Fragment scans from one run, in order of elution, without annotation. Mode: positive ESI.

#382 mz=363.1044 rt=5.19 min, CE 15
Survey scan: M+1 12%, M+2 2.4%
181.1382	100
221.9352	69
228.7478	69
180.0075	49
284.1429	47
163.9585	44
266.8399	41
115.0873	36
161.0638	35
151.0513	32
286.8700	32
291.7435	31
345.0858	31
197.9295	30
227.0771	30
269.8060	30
336.2118	30
260.8406	29
348.2231	29
320.7498	28
140.1583	28
121.0267	27
209.8698	27
323.0267	26
142.8241	25
218.9778	25
203.1049	25
229.9030	25

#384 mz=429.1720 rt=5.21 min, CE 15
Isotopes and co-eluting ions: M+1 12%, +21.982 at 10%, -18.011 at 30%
253.1446	100
253.1573	27
306.8540	27
255.9816	26
389.0670	26
255.0867	24
347.8222	24
384.1286	22
295.0977	22
158.0189	21
264.0838	21
343.6513	21
348.0846	21
187.9516	20
396.0591	20
398.4024	20
123.0785	19
312.1724	19
354.8488	19
253.1641	19
127.0291	19
352.1412	19
152.0596	19
111.0796	18
113.9404	18
257.1543	18
219.0064	17
304.2610	17

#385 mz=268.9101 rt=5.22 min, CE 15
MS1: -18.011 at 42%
103.0576	100
166.9335	53
167.9190	52
199.1092	51
153.0734	49
149.9126	47
211.0748	46
140.9176	32
185.0983	31
192.9158	30
256.0832	28
148.9232	27
185.2141	27
188.0171	27
147.1020	26
164.9308	26
168.0781	25
178.0437	24
188.0112	23
132.9063	23
164.9974	23
150.9054	22
169.0656	22
191.0477	22
223.1105	22
224.0373	22
132.0685	22
161.9933	21

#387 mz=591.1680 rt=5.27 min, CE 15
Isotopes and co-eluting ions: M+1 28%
415.1351	100
416.1416	24
591.1707	6
417.1434	5
591.1624	4
145.1044	4

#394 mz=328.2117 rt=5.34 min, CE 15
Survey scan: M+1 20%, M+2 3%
209.8744	100
227.8842	37
125.0976	19
210.8753	18
105.0714	11
211.8679	10
268.8827	8
229.8813	7
169.8654	6
126.1040	6
192.8698	6
245.8985	6
167.1108	6
231.8169	5
233.2830	5
210.8825	5
284.0880	5
133.0306	5
221.0613	5
156.0875	5
162.0695	5
180.0165	4
101.9578	4
216.0750	4
181.1016	4
282.8134	4

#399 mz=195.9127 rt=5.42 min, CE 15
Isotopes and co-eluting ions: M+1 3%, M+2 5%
139.0395	100
111.0436	83
154.0626	63
135.0816	52
109.0309	31
125.0642	29
156.9758	23
136.0758	21
120.9552	21
108.0986	21
142.0821	20
130.9579	18
155.0685	18
170.0613	17
163.0754	15
103.0575	15
107.0473	13
136.9300	13
167.0700	13
187.0826	11
115.9625	11
147.0435	10
153.0616	10
134.0666	9

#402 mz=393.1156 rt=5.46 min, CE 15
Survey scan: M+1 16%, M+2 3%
217.0839	100
218.0890	17
149.0240	12
393.1181	10
305.9941	10
387.4597	9
380.0714	8
238.9884	8
271.1711	7
123.0828	7
234.1074	6
265.2314	6
226.8633	6
218.7741	6
131.0783	6
189.2062	6
199.9969	6
342.8240	6
349.8195	6
181.0174	6
190.9689	6
199.0135	6
292.8908	6
141.0570	5
150.0986	5
370.3546	5
309.2738	5
310.8994	5

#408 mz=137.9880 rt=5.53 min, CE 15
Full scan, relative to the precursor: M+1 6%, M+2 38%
115.0567	100
121.3320	55
111.0415	39

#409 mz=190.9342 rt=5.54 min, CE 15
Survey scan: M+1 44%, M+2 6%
115.0536	100
118.0423	78
184.1095	78
133.1030	61
165.0676	58
107.0853	51
144.0872	50
107.9604	42
123.0821	42
115.9684	39
135.0464	39

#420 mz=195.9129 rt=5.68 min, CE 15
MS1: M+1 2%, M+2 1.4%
167.0891	100
193.0616	90
113.9637	85
178.0542	85
152.0622	77
138.0689	74
145.0622	51
153.0702	44
154.0751	44
165.0696	38

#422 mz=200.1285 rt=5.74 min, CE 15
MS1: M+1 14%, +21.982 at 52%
104.8984	100
117.9835	91
105.0713	84
115.0571	82
129.1116	75
169.8781	75
152.0715	74
152.0650	73
112.0793	73
190.8045	73
193.9038	73
200.1309	73
157.9750	70
103.0286	64
139.0308	64
158.0730	61
128.0633	59
197.1216	59
162.9210	57
182.9426	57
130.0643	55
162.0097	55
195.1245	55
173.0389	52
192.9228	50
151.0587	45
184.0765	43
188.2263	43

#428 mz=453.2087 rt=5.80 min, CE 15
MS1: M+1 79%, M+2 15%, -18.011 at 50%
277.1783	100
278.1799	36
279.1556	36
278.1703	24
276.1579	16
279.1824	15
453.2097	12
149.0600	8
233.0658	8
259.1470	6
173.1226	6
325.1469	6
259.1641	6
277.1419	6
131.0499	5
273.1251	5
305.1105	5
356.0482	5
360.9185	5
204.0762	5
278.0809	5
325.0087	5
343.9701	5
371.1082	5
407.1287	5
205.0508	5
354.2185	5
425.9803	5

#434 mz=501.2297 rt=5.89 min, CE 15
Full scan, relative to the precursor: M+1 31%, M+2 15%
325.2010	100
147.1183	67
271.0395	62
326.1345	58
309.1177	52
199.0256	51
327.2169	50
325.1912	50
384.1780	49
339.2922	46
375.1902	45
329.1558	44
372.1609	41
125.1100	39
255.1624	39
204.0244	38
358.1811	38
189.0419	37
324.1201	37
216.0664	36
138.0138	35
152.9854	35
257.1509	35
309.1512	35
474.5480	35
142.9639	34
224.1089	34
248.0529	34

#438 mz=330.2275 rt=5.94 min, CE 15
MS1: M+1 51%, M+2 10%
109.0999	100
330.2300	90
232.8338	75
181.1048	60
169.0990	56
296.8347	54
146.1030	48
217.1212	44
227.1438	43
267.2077	43
285.0554	43
203.0741	42
141.0740	38
153.0717	38
291.0884	37
147.1147	36
161.1350	36
247.8353	36
249.8364	36
111.0821	35
171.1208	35
158.0739	34
175.1120	34
266.1371	33
315.2304	33
160.1194	32
249.0568	31
215.1473	30

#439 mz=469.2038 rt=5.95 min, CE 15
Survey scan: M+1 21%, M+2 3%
293.1717	100
293.1780	23
294.1789	15
345.1827	11
293.1341	10
296.1234	8
346.1792	7
297.1714	7
141.0744	6
250.1290	6
469.2095	6
295.1010	6
296.1172	6
135.1155	6
327.3329	5
281.2274	5
345.1749	5
295.1694	5
235.0204	4
172.9569	4
207.1039	4
364.1322	4

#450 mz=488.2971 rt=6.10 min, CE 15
315.0896	100
434.9397	99
141.0692	89
253.0737	85
298.0281	79
191.2470	74
288.0962	71
304.1023	70
147.1172	69
225.0570	68
314.2230	68
312.1389	67
170.0739	65
301.0918	65
172.0220	64
288.0651	61
316.0635	61
175.1081	59
296.1215	58
154.1228	56
103.0549	55
271.2024	55
289.0524	55
376.1305	55
471.2322	55
196.0915	53
333.2368	53
315.1528	52

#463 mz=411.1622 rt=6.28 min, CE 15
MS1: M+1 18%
235.1315	100
236.1331	8
217.1639	4

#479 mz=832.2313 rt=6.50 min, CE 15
429.1150	100
411.1043	7

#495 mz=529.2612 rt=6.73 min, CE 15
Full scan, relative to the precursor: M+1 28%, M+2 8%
353.2257	100
309.2589	50
357.1998	50
337.2506	47
353.2392	36
489.2513	32
354.2289	32
151.1122	28
199.0213	28
339.1596	26
110.0364	25
334.1765	25
357.1631	25
520.8610	25
243.0298	23
310.7091	23
150.1247	22
374.2031	22
244.9991	21
529.2654	21
324.0822	20
407.0714	20
447.1656	20
487.2655	20
145.0652	19
253.1906	19
353.0986	19
355.2605	19

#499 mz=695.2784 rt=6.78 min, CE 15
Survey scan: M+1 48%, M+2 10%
570.1956	100
571.1980	27
394.1682	23
571.2068	20
436.1724	12
695.2683	11
348.1575	10
334.1429	9
394.1568	8
552.1865	7
571.1855	6
293.1557	6
618.9652	6
572.1972	5
148.0749	5
330.1379	5
263.1611	5
265.1661	5
490.1798	5
343.1072	5
176.9703	4
390.1227	4
675.9432	4
168.1021	4
395.4095	4
519.3491	4
609.6945	4

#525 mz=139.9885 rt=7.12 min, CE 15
105.5878	100

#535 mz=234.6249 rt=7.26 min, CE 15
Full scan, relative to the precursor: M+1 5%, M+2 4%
105.0707	100
133.9110	95
171.0324	91
149.9080	86
152.0755	66
105.0338	60
120.0482	58
129.0717	57
165.9738	50
166.1203	48
169.9221	48
134.1012	43
137.1024	41
133.0609	38
202.1221	38
112.0838	36
160.0776	36
125.0043	34
167.9172	34
195.1380	29
151.0774	28
135.0789	26
135.9057	26
193.0948	26
190.0833	24

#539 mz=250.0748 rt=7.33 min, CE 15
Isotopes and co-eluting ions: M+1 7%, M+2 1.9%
150.9146	100
167.9182	75
182.9986	46
208.9414	45
168.9157	39
192.0940	39
207.0805	39
149.9106	39
149.9033	38
154.0767	37
128.0623	35
172.0884	35
150.9084	35
159.9202	33
170.1112	33
233.1563	33
134.0180	31
203.0912	31
167.8602	30
185.9270	27
243.1833	26
127.0274	24
162.9358	24
164.0704	23
190.9355	20
132.9061	19
166.0555	19

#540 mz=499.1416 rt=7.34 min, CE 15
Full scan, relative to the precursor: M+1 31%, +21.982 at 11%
381.3193	100
323.1625	98
241.1258	85
210.0328	70
292.1968	68
458.1494	64
261.2217	62
223.0990	57
251.9623	53
410.1535	53
357.0455	51
369.2089	51
432.1451	49
325.2342	45
237.1607	43
177.0318	40
191.9372	40
331.1652	40
401.1957	40
276.7950	38
277.2170	38
338.7810	38
438.3006	38
244.1694	36
254.1156	36
253.0650	34
327.2366	34
239.0095	32

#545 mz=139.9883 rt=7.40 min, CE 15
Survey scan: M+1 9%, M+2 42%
106.3098	100

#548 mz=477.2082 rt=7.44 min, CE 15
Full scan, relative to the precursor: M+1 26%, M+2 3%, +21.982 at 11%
477.2111	100
123.0564	52
347.2352	42
294.0712	42
286.2198	26
347.2292	25
276.9793	21
329.1836	21
346.3535	19
284.2034	18
327.8645	17
226.9839	16
267.2271	16
433.2549	16
186.0971	16
161.0443	15
371.4304	15
424.2176	14
239.0499	14
436.1894	13
413.7723	12
106.0271	12
161.0618	12
173.0989	12
438.2984	12
143.0866	11
235.1748	11
286.2086	11

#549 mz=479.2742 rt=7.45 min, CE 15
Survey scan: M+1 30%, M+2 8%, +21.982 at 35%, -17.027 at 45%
377.2713	100
441.1843	80
343.7730	61
201.0918	56
223.1674	56
302.2114	55
416.8995	53
140.9566	50
349.1674	48
359.7812	45
148.9893	44
438.2685	42
223.9025	41
333.7992	41
254.9777	38
151.0749	35
304.1959	35
319.1554	33
333.3524	32
401.1946	32
106.0293	30
325.2893	30
350.1514	30
146.1592	30
380.9955	29
441.1162	29
129.0680	27
172.0340	27

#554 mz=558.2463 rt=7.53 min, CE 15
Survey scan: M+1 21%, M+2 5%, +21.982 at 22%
438.3009	100
460.2752	65
142.9404	47
553.8026	40
439.2988	37
558.2462	31
298.8062	31
438.2858	27
488.7951	27
546.8301	27
491.4852	24
391.2448	22
364.2224	21
156.8884	21
175.7999	21
386.2303	18
439.2679	18
244.8864	18
428.2501	18
550.6648	18
253.0561	17
356.1552	17
457.1955	17
545.3502	17
521.2809	16
385.2266	15
471.2465	15
383.2210	15

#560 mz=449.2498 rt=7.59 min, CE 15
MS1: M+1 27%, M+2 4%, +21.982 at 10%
449.2490	100
431.2394	28
348.1476	8
432.2500	7
327.1644	6
376.1912	5
307.1104	4
215.0831	4
145.0995	4
275.1685	4
259.0677	4
296.1271	4
366.6650	3
402.1409	3
392.2381	3
443.9189	3
180.8881	3
433.0821	3
264.3178	3
168.0985	2
311.1213	2
347.1470	2
355.0309	2
408.1412	2
132.0886	2
364.9626	2
411.1190	2
433.2496	2

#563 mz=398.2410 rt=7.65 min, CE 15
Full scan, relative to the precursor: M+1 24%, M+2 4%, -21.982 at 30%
398.2416	100

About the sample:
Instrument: Waters SYNAPT G2-S
